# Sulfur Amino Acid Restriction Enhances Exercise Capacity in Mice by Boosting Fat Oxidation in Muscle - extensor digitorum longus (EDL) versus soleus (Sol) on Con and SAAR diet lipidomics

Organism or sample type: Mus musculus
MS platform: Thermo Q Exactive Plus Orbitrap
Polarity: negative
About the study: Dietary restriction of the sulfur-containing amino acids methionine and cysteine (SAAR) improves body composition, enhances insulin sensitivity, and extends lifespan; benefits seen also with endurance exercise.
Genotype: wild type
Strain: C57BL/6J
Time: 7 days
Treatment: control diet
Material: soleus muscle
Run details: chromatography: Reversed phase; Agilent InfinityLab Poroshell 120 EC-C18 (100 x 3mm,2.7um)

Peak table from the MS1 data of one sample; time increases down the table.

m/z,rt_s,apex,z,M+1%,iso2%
366.271,1188,1.4e5,-,-,-
415.234,1189,1.8e5,-,-,-
214.145,1189,1.7e5,-,-,-
725.669,1189,1.4e5,-,-,-
591.609,1190,2.3e5,-,-,-
509.314,1190,1.7e5,-,-,-
939.721,1193,2.5e5,-,-,-
963.766,1193,2.5e5,1,76,-
553.875,1193,1.9e5,-,-,-
965.781,1193,1.9e5,-,-,-
864.577,1195,7.5e5,-,-,-
865.706,1195,6.2e5,1,55,41
889.751,1195,5.6e5,1,68,-
892.608,1195,5.0e5,-,-,-
275.150,1195,2.1e5,-,-,-
491.340,1195,1.5e5,-,-,-
429.213,1195,1.5e5,-,-,-
519.280,1195,1.4e5,-,-,-
421.299,1195,1.3e5,-,-,-
966.736,1195,1.3e5,1,77,-
489.235,1195,1.3e5,-,-,-
213.150,1196,3.5e5,-,-,-
373.187,1196,2.7e5,-,-,-
989.781,1196,2.0e5,1,66,-
491.250,1196,1.5e5,-,-,-
401.218,1196,1.5e5,-,-,-
463.256,1196,1.4e5,-,-,-
253.145,1196,1.3e5,-,-,-
467.250,1196,1.2e5,-,-,-
249.150,1197,5.6e5,-,-,-
389.182,1197,2.3e5,-,-,-
217.108,1197,2.2e5,-,-,-
347.171,1197,2.1e5,-,-,-
461.240,1197,1.9e5,-,-,-
433.208,1197,1.8e5,-,-,-
445.208,1197,1.6e5,-,-,-
473.240,1197,1.5e5,-,-,-
235.134,1197,1.4e5,-,-,-
415.198,1197,1.3e5,-,-,-
891.722,1199,1.0e6,1,72,52
233.155,1199,8.0e5,1,18,-
341.109,1199,4.4e5,-,-,-
449.240,1199,1.9e5,-,-,-
419.229,1199,1.5e5,-,-,-
747.987,1199,1.4e5,2,68,-
459.224,1199,1.4e5,-,-,-
487.255,1199,1.4e5,-,-,-
241.108,1200,3.9e5,-,-,-
748.988,1200,2.8e5,1,52,-
405.213,1200,2.4e5,-,-,-
447.224,1200,2.2e5,-,-,-
437.208,1200,2.1e5,-,-,-
389.218,1200,1.9e5,-,-,-
405.286,1200,1.9e5,-,-,-
433.245,1200,1.8e5,-,-,-
493.266,1200,1.7e5,-,-,-
505.266,1200,1.7e5,-,-,-
451.256,1200,1.5e5,-,-,-
477.270,1200,1.5e5,-,-,-
401.182,1200,1.3e5,-,-,-
431.193,1200,1.3e5,-,-,-
345.156,1202,2.9e5,-,-,-
357.192,1202,2.7e5,-,-,-
375.181,1202,2.2e5,-,-,-
391.198,1202,2.1e5,-,-,-
403.198,1202,2.1e5,-,-,-
475.255,1202,1.7e5,-,-,-
479.323,1202,1.6e5,-,-,-
407.193,1202,1.5e5,-,-,-
507.281,1202,1.5e5,-,-,-
371.208,1202,1.4e5,-,-,-
393.268,1202,1.4e5,-,-,-
517.265,1202,1.2e5,-,-,-
431.337,1203,8.1e5,1,28,-
317.161,1203,3.9e5,-,-,-
387.203,1203,2.4e5,-,-,-
209.067,1203,2.3e5,-,-,-
253.093,1203,2.0e5,-,-,-
489.270,1203,1.9e5,-,-,-
375.202,1203,1.8e5,-,-,-
459.260,1203,1.5e5,-,-,-
503.286,1203,1.3e5,-,-,-
359.208,1203,1.3e5,-,-,-
387.167,1203,1.3e5,-,-,-
761.660,1204,1.1e6,1,65,20
329.161,1204,4.3e5,-,-,-
431.229,1204,2.8e5,-,-,-
430.341,1204,2.2e5,-,-,-
331.177,1204,2.2e5,-,-,-
699.602,1204,2.2e5,1,45,-
445.245,1204,2.1e5,-,-,-
228.161,1204,1.7e5,-,-,-
371.172,1204,1.5e5,-,-,-
267.124,1204,1.3e5,-,-,-
605.624,1206,2.5e5,1,47,-
962.596,1206,1.7e5,1,65,-
255.160,1206,1.3e5,-,-,-
787.828,1209,2.3e5,1,58,-
944.756,1210,7.0e5,1,67,29
201.113,1210,4.4e5,-,-,-
423.260,1210,1.6e5,-,-,-
967.798,1211,2.8e5,1,67,-
801.843,1211,1.6e5,-,-,-
905.737,1211,1.4e5,-,-,-
943.752,1213,5.3e5,-,-,-
377.086,1213,1.3e5,-,-,-
867.722,1214,5.3e5,1,62,47
891.766,1216,4.0e5,1,55,-
257.176,1216,2.2e5,-,-,-
619.641,1217,1.5e5,1,58,-
255.197,1218,2.0e5,-,-,-
421.188,1218,1.4e5,-,-,-
363.252,1218,1.3e5,-,-,-
893.737,1220,1.2e6,1,59,43
242.176,1220,1.2e6,-,-,-
917.782,1220,9.3e5,1,70,15
341.233,1221,1.2e5,-,-,-
337.236,1223,8.7e5,-,-,-
449.293,1223,2.5e5,-,-,-
451.290,1223,1.8e5,-,-,-
725.643,1223,1.5e5,-,-,-
479.250,1223,1.3e5,-,-,-
943.797,1224,1.1e6,1,66,21
762.509,1228,1.3e5,-,-,-
969.813,1231,1.9e5,1,77,-
789.691,1232,3.8e5,1,60,-
990.628,1232,1.7e5,1,64,-
633.656,1234,5.8e5,1,48,12
972.788,1235,5.4e5,1,62,25
907.753,1235,1.9e5,1,60,48
933.769,1239,4.0e5,1,65,46
971.783,1239,2.5e5,-,-,-
671.562,1239,2.2e5,1,47,-
895.753,1243,9.7e5,1,63,45
647.672,1252,3.1e5,-,-,-
